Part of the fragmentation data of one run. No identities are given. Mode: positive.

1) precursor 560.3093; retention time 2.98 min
124.083(7.9)
133.085(9.6)
155.098(10.3)
177.110(20.6)
232.129(10.0)
232.211(8.1)
243.118(9.3)
298.163(8.9)
316.139(8.4)
329.208(8.6)
366.245(8.4)
396.988(8.6)
557.821(9.6)
560.311(100.0)

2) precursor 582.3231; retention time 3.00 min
90.060(8.9)
144.084(7.3)
175.036(7.7)
177.110(8.0)
212.900(9.8)
221.138(9.1)
278.891(8.0)
309.203(8.0)
370.850(8.0)
373.158(8.4)
420.113(12.5)
481.120(11.4)
518.283(7.7)
582.322(100.0)

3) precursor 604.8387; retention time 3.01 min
124.081(38.6)
144.076(39.6)
173.137(51.5)
195.114(38.6)
262.939(32.7)
291.132(30.7)
369.028(32.7)
422.059(40.6)
452.826(41.6)
503.294(34.7)
517.276(31.7)
600.015(33.7)
602.316(38.6)
604.836(100.0)

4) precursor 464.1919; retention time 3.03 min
147.082(7.3)
169.074(6.4)
203.071(28.2)
221.080(5.9)
283.145(5.6)
288.160(100.0)
288.222(6.6)
289.163(15.1)
321.010(5.8)
431.522(7.8)
436.271(9.0)
440.235(6.1)
441.962(8.3)
464.198(63.1)

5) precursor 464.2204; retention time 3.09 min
89.056(9.6)
168.101(6.1)
251.183(5.8)
253.193(17.2)
270.132(6.3)
288.164(11.9)
297.122(16.4)
317.340(8.0)
347.196(10.9)
391.183(6.8)
404.198(9.0)
440.914(5.8)
447.233(15.3)
464.216(100.0)

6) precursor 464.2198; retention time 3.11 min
99.987(6.2)
218.921(6.8)
264.134(5.4)
269.124(6.4)
271.036(6.8)
281.043(7.5)
288.162(6.6)
292.277(7.7)
297.124(18.9)
298.102(5.4)
327.126(4.8)
405.203(6.4)
406.905(7.1)
464.222(100.0)

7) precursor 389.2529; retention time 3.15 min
82.943(7.7)
98.988(12.9)
212.088(13.2)
228.911(8.0)
286.917(9.2)
298.996(10.7)
299.117(5.5)
339.081(9.2)
345.977(7.7)
355.055(7.7)
367.961(10.1)
383.925(4.9)
386.231(8.3)
389.250(100.0)

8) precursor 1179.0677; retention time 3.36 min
154.048(17.0)
186.080(42.1)
204.087(69.7)
274.090(100.0)
292.107(21.4)
972.621(22.0)
997.848(16.4)
1060.990(18.6)
1154.717(24.8)
1156.910(18.6)
1159.461(25.4)
1166.670(21.7)
1171.844(16.7)
1175.631(23.5)

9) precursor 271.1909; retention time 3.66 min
90.057(10.0)
100.110(9.4)
135.116(10.6)
157.060(8.8)
189.163(8.4)
227.039(11.6)
240.146(10.0)
252.200(7.5)
255.242(10.6)
256.270(12.8)
271.189(100.0)

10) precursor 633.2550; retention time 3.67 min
205.098(6.5)
242.102(4.5)
271.146(5.5)
287.135(5.8)
299.139(37.7)
300.141(9.0)
326.123(4.4)
327.106(5.2)
354.149(3.7)
411.154(5.0)
427.146(3.8)
429.167(4.2)
430.171(4.5)
633.256(100.0)

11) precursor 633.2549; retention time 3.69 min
207.109(6.0)
255.121(4.1)
271.109(3.5)
285.121(4.4)
299.139(20.7)
300.145(9.5)
327.097(3.8)
327.131(4.6)
399.156(3.0)
427.145(8.7)
429.166(5.3)
459.343(3.1)
600.049(3.6)
633.256(100.0)

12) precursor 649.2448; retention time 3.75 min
176.995(14.9)
283.104(11.9)
299.140(100.0)
300.143(42.4)
301.120(10.2)
347.094(12.2)
347.138(19.7)
402.141(11.9)
419.191(11.5)
429.168(14.6)
442.159(11.5)
587.902(11.2)
616.254(13.9)
649.250(68.8)

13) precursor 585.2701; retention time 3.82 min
160.078(11.8)
213.110(12.8)
270.111(11.8)
291.918(11.5)
297.136(12.2)
333.158(19.1)
453.003(10.2)
462.201(13.5)
490.770(10.5)
518.568(15.5)
536.218(13.5)
568.248(15.8)
583.263(37.8)
585.277(100.0)

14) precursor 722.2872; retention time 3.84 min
271.148(7.4)
273.121(7.0)
288.148(7.3)
299.139(100.0)
300.143(25.4)
310.800(7.5)
406.141(14.5)
407.163(8.9)
418.143(63.4)
419.150(12.6)
420.152(7.7)
436.159(7.5)
704.284(32.2)
705.271(7.4)

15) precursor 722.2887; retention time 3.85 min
273.123(22.8)
287.134(16.0)
288.149(12.1)
299.140(100.0)
300.145(41.4)
374.149(14.5)
406.141(24.9)
418.146(57.1)
419.147(25.7)
420.154(14.8)
437.854(13.6)
526.049(12.7)
704.270(27.5)
705.283(28.4)

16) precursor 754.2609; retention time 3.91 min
286.130(22.5)
299.139(84.0)
300.143(24.0)
450.114(25.9)
451.123(10.0)
452.119(10.5)
468.131(12.3)
584.261(100.0)
585.276(12.9)
622.017(7.2)
633.770(7.4)
729.173(15.3)
736.255(11.2)
738.214(7.2)

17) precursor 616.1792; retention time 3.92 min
164.080(46.8)
225.925(54.5)
229.922(92.2)
267.952(46.8)
279.046(54.5)
287.024(59.7)
288.936(67.5)
299.138(63.6)
309.944(49.4)
329.961(46.8)
333.963(53.2)
475.992(68.8)
521.762(53.2)
540.000(100.0)

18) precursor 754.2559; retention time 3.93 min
210.120(5.6)
222.125(5.4)
227.119(6.9)
286.129(13.1)
299.139(100.0)
438.114(6.2)
450.121(17.2)
451.109(8.8)
456.123(13.0)
468.129(20.1)
584.265(87.0)
585.269(24.1)
586.260(7.3)
736.250(17.7)

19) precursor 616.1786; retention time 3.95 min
201.115(27.0)
274.928(28.4)
287.948(43.6)
288.142(20.4)
289.943(23.7)
349.959(32.7)
351.959(24.6)
371.312(23.7)
478.003(26.1)
510.110(28.0)
527.237(26.1)
540.003(52.6)
558.171(29.4)
616.176(100.0)

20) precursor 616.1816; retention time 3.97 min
198.900(15.6)
289.949(33.9)
291.941(23.4)
320.959(17.9)
329.949(17.0)
331.960(18.3)
335.157(18.3)
455.981(26.6)
534.764(18.3)
540.003(33.0)
557.147(16.5)
557.191(16.1)
581.240(19.7)
616.175(100.0)

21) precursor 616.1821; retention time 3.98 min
228.913(19.3)
264.047(15.9)
267.939(18.8)
288.997(18.4)
323.114(16.4)
332.932(17.4)
393.966(40.6)
457.985(25.6)
475.986(23.2)
540.012(26.1)
558.163(17.4)
610.762(19.8)
613.271(16.4)
616.185(100.0)

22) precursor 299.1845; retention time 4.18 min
80.944(6.4)
135.980(8.9)
144.110(9.1)
198.001(7.4)
255.119(5.1)
259.170(7.4)
274.039(7.2)
297.190(5.6)
299.184(100.0)

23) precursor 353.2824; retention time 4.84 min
75.025(13.9)
77.005(15.6)
77.022(14.9)
79.020(13.2)
85.098(11.9)
95.012(23.4)
97.051(12.5)
121.061(13.9)
194.118(12.5)
289.225(12.5)
295.283(23.4)
313.292(33.6)
331.302(100.0)
337.253(13.6)

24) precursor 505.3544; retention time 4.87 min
95.084(9.9)
110.104(10.2)
122.035(10.2)
201.109(10.2)
205.162(11.3)
245.824(10.2)
265.213(10.2)
283.190(56.0)
284.196(9.4)
339.255(10.7)
360.219(11.0)
389.217(11.8)
503.338(51.6)
505.358(100.0)

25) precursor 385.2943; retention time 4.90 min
143.010(6.7)
144.000(5.4)
174.014(6.7)
262.913(6.7)
265.220(6.7)
295.804(5.8)
310.940(6.0)
329.194(6.7)
341.158(10.0)
366.255(7.5)
367.218(8.8)
373.236(7.5)
383.333(15.6)
385.296(100.0)

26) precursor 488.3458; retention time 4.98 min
111.116(23.8)
142.129(20.6)
171.140(27.0)
217.093(23.3)
295.097(19.6)
345.243(25.9)
365.933(27.5)
388.752(23.8)
407.348(23.8)
432.372(21.2)
471.341(30.1)
475.349(32.3)
485.332(39.1)
488.349(100.0)

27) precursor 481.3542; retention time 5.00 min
151.115(7.2)
183.139(5.5)
279.236(5.6)
305.253(5.1)
336.262(7.3)
339.259(14.0)
435.758(5.6)
443.355(7.2)
447.347(10.4)
449.357(7.6)
467.377(8.9)
479.335(14.0)
479.368(10.9)
481.350(100.0)

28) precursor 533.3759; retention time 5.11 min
140.066(10.0)
148.984(13.1)
190.905(9.5)
216.182(10.0)
231.171(10.0)
279.228(12.0)
318.168(10.5)
419.315(10.5)
499.395(12.8)
513.359(13.6)
519.895(9.5)
530.781(10.8)
531.367(100.0)
533.379(43.6)

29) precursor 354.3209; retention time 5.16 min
93.034(12.5)
99.063(9.5)
107.053(24.4)
113.129(9.9)
168.036(9.5)
209.077(9.7)
216.036(10.6)
216.197(9.5)
275.254(10.6)
313.149(10.6)
313.293(25.3)
331.302(100.0)
335.294(11.8)
338.340(11.3)

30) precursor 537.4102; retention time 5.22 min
111.042(21.1)
143.111(16.3)
177.163(18.4)
189.164(18.7)
339.222(15.1)
339.251(26.5)
347.290(23.5)
389.352(16.3)
495.349(15.7)
503.411(17.2)
517.408(16.9)
535.332(30.4)
535.394(100.0)
537.405(28.9)

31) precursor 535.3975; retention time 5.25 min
165.094(10.0)
186.990(7.2)
277.224(10.0)
312.251(9.8)
339.256(63.8)
340.255(11.4)
371.253(9.2)
475.198(7.1)
489.380(8.9)
521.418(9.8)
532.374(8.7)
533.317(11.6)
533.383(45.1)
535.401(100.0)

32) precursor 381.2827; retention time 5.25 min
131.085(10.3)
173.008(13.6)
186.887(9.4)
223.080(12.1)
257.104(8.5)
299.112(8.8)
299.152(9.7)
319.192(8.5)
347.285(8.2)
355.174(7.6)
363.268(9.4)
365.328(12.4)
379.273(13.9)
381.283(100.0)

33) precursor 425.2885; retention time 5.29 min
107.085(6.6)
163.145(6.4)
237.112(7.8)
245.224(7.2)
249.219(7.2)
257.197(8.9)
285.817(6.1)
356.009(6.8)
363.305(8.9)
377.368(7.6)
389.324(6.6)
405.342(11.7)
406.479(7.0)
425.290(100.0)

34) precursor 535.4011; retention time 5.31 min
175.152(8.8)
194.007(7.9)
219.175(11.9)
279.231(16.7)
339.254(93.8)
340.252(12.8)
363.263(7.7)
369.325(7.7)
473.323(9.3)
499.336(15.9)
501.394(11.2)
503.417(8.6)
533.379(31.0)
535.398(100.0)

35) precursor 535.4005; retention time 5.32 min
253.141(33.8)
279.227(13.3)
282.276(13.3)
283.185(14.2)
339.255(69.5)
340.256(30.2)
391.353(29.9)
467.397(13.9)
501.294(14.2)
503.411(29.6)
516.377(14.8)
521.432(14.2)
533.389(70.1)
535.396(100.0)

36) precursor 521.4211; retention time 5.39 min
111.043(23.4)
129.054(57.1)
223.172(24.3)
343.270(22.6)
361.270(24.3)
379.297(20.6)
391.354(47.3)
405.373(22.3)
483.382(24.6)
485.395(41.9)
501.386(45.0)
503.412(96.0)
519.393(24.1)
521.424(100.0)

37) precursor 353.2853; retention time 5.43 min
91.056(20.7)
99.060(25.1)
109.099(18.4)
125.054(18.4)
141.027(19.5)
168.080(20.1)
169.149(27.9)
174.984(22.3)
215.173(22.9)
295.285(24.0)
331.177(33.0)
331.299(100.0)
349.179(25.1)
351.273(46.9)

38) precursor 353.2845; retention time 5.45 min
77.004(50.7)
100.060(45.5)
112.084(50.7)
119.077(46.8)
123.119(61.1)
129.069(45.5)
131.086(76.6)
142.113(41.6)
175.117(50.7)
179.141(41.6)
200.043(45.5)
313.293(83.1)
331.312(100.0)
351.202(66.2)

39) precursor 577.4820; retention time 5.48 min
111.117(6.8)
125.099(7.6)
165.129(27.2)
279.236(14.1)
333.195(6.7)
396.347(7.6)
419.355(10.2)
463.374(9.9)
539.375(8.4)
557.459(11.0)
558.412(7.0)
559.477(10.7)
575.398(21.8)
577.487(100.0)

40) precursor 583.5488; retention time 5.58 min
297.256(16.7)
299.139(48.6)
305.184(13.6)
361.230(39.1)
368.348(17.7)
381.292(16.3)
494.234(18.0)
515.314(20.4)
534.473(16.3)
541.390(14.6)
562.493(13.3)
563.486(13.9)
581.376(38.4)
583.553(100.0)

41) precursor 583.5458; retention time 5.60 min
80.946(8.6)
111.118(8.2)
161.114(8.8)
265.110(8.8)
272.177(8.6)
299.142(45.3)
300.139(9.2)
361.238(25.6)
558.017(11.5)
565.512(11.3)
567.445(9.0)
581.410(9.2)
581.598(10.9)
583.549(100.0)

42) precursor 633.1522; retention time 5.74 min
177.161(12.1)
306.101(13.6)
323.101(13.0)
329.243(58.4)
331.102(57.1)
332.111(37.8)
343.104(14.0)
344.100(12.3)
353.287(35.3)
355.074(14.9)
473.362(16.8)
630.230(34.6)
631.453(44.8)
633.148(100.0)

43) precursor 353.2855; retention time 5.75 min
193.196(2.0)
221.155(2.6)
265.226(2.3)
295.291(4.0)
331.305(14.4)
332.301(2.3)
349.314(2.0)
351.142(3.8)
353.284(100.0)

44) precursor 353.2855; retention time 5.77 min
75.022(52.0)
113.076(44.0)
131.089(30.7)
147.086(66.7)
159.119(40.0)
205.089(42.7)
233.223(37.4)
251.046(33.3)
285.263(42.7)
296.294(61.4)
313.297(100.0)
331.304(69.3)
349.315(44.0)
351.211(44.0)

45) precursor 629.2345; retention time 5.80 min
170.994(5.2)
282.255(4.7)
331.103(100.0)
332.106(32.6)
343.109(26.0)
351.149(5.0)
355.067(10.5)
371.302(5.6)
577.674(5.2)
608.328(4.7)
608.369(5.6)
626.578(5.4)
627.397(5.7)
629.229(60.7)

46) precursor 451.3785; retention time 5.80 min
155.066(5.5)
205.201(5.8)
223.078(4.3)
278.809(4.0)
322.901(3.6)
324.229(3.8)
359.240(5.6)
362.437(3.5)
395.168(4.6)
405.375(4.0)
412.045(3.9)
435.384(3.5)
449.357(9.1)
451.377(100.0)

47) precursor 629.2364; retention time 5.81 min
331.104(100.0)
332.107(31.7)
335.117(8.3)
337.253(8.7)
343.106(57.7)
344.111(14.7)
445.125(9.6)
533.025(7.1)
562.708(7.5)
571.273(9.6)
591.184(8.9)
627.322(8.9)
627.455(18.2)
629.234(81.4)

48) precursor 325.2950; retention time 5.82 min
83.084(8.9)
87.042(9.5)
99.117(10.1)
115.056(21.1)
145.103(10.4)
173.158(19.6)
220.866(9.5)
250.044(9.8)
261.893(11.3)
268.268(9.2)
285.919(12.5)
286.286(9.2)
303.292(9.8)
325.295(100.0)

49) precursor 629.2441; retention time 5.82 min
123.042(7.1)
124.090(9.7)
195.206(7.3)
200.872(9.0)
331.103(100.0)
332.110(11.5)
333.105(9.2)
343.109(9.0)
344.114(15.4)
474.339(8.4)
543.409(6.6)
604.402(8.4)
626.040(7.0)
629.239(36.3)

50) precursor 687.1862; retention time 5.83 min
256.878(13.1)
297.048(13.4)
332.106(11.9)
353.289(25.1)
355.297(12.8)
545.426(12.2)
591.150(12.2)
641.155(18.8)
643.180(16.7)
644.183(18.8)
651.219(43.9)
652.213(17.6)
671.172(14.9)
685.438(100.0)

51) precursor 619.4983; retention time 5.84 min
337.235(9.0)
339.250(10.8)
340.255(4.5)
477.989(4.9)
540.009(16.8)
558.021(3.3)
617.382(3.0)
617.477(100.0)
619.490(59.1)

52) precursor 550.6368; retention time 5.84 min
121.063(6.1)
279.229(4.9)
298.347(9.6)
333.287(4.9)
394.938(4.7)
413.357(5.1)
417.337(5.2)
465.452(5.1)
515.400(5.1)
515.450(9.9)
534.467(4.8)
547.431(5.4)
548.427(7.9)
550.629(100.0)

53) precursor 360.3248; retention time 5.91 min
119.006(7.3)
184.887(6.8)
190.899(6.2)
312.333(6.0)
339.821(4.5)
358.183(6.8)
358.285(5.0)
360.328(100.0)

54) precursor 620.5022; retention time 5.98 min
269.939(15.1)
289.943(16.8)
331.953(21.2)
337.235(15.3)
339.254(41.3)
340.254(14.4)
415.970(15.6)
455.988(27.8)
475.997(18.8)
477.991(37.9)
540.007(100.0)
558.015(23.7)
617.474(19.1)
620.495(88.9)

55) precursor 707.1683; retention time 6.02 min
266.272(3.9)
299.081(3.8)
341.017(2.7)
342.009(4.0)
343.018(2.9)
373.110(3.7)
374.094(3.7)
385.239(2.9)
430.100(6.0)
432.084(4.1)
579.289(3.4)
644.011(2.9)
687.969(3.4)
707.170(100.0)

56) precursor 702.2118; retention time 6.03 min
281.051(30.2)
286.013(40.8)
355.071(100.0)
356.082(34.1)
357.080(31.3)
359.029(50.8)
371.098(84.9)
372.102(67.0)
429.093(27.9)
446.128(40.2)
559.515(30.7)
560.514(30.7)
663.433(36.3)
664.452(48.6)

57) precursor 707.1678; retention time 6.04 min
80.947(3.1)
190.901(1.4)
223.067(2.0)
281.051(4.5)
336.221(1.9)
356.061(1.7)
357.067(3.2)
373.100(3.3)
411.736(1.5)
430.095(1.8)
431.097(2.0)
673.378(2.2)
705.495(2.9)
707.167(100.0)

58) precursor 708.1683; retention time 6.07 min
244.843(7.7)
255.906(7.5)
306.919(7.0)
467.104(8.8)
559.533(9.1)
573.449(7.5)
588.627(7.5)
613.327(9.8)
629.196(7.0)
646.025(7.5)
651.384(7.9)
680.377(8.8)
706.525(7.9)
708.170(100.0)

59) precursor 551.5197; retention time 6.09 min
80.948(34.9)
168.987(34.9)
227.983(35.9)
256.823(39.6)
281.859(36.8)
297.290(41.5)
298.343(50.0)
300.313(60.4)
303.844(36.8)
313.289(51.9)
329.321(31.1)
535.480(50.0)
549.448(36.8)
551.514(100.0)

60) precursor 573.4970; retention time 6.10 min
82.947(11.8)
279.239(7.1)
321.784(6.1)
338.216(7.9)
342.782(12.8)
344.780(6.1)
357.273(10.1)
457.124(7.3)
457.353(6.5)
459.768(7.1)
559.484(11.0)
570.535(5.9)
571.441(8.3)
573.494(100.0)

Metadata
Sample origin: Homo sapiens
MS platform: maXis
Study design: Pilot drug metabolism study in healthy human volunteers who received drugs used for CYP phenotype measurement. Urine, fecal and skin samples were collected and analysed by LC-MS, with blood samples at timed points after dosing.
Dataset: DrugMetabolism
Repository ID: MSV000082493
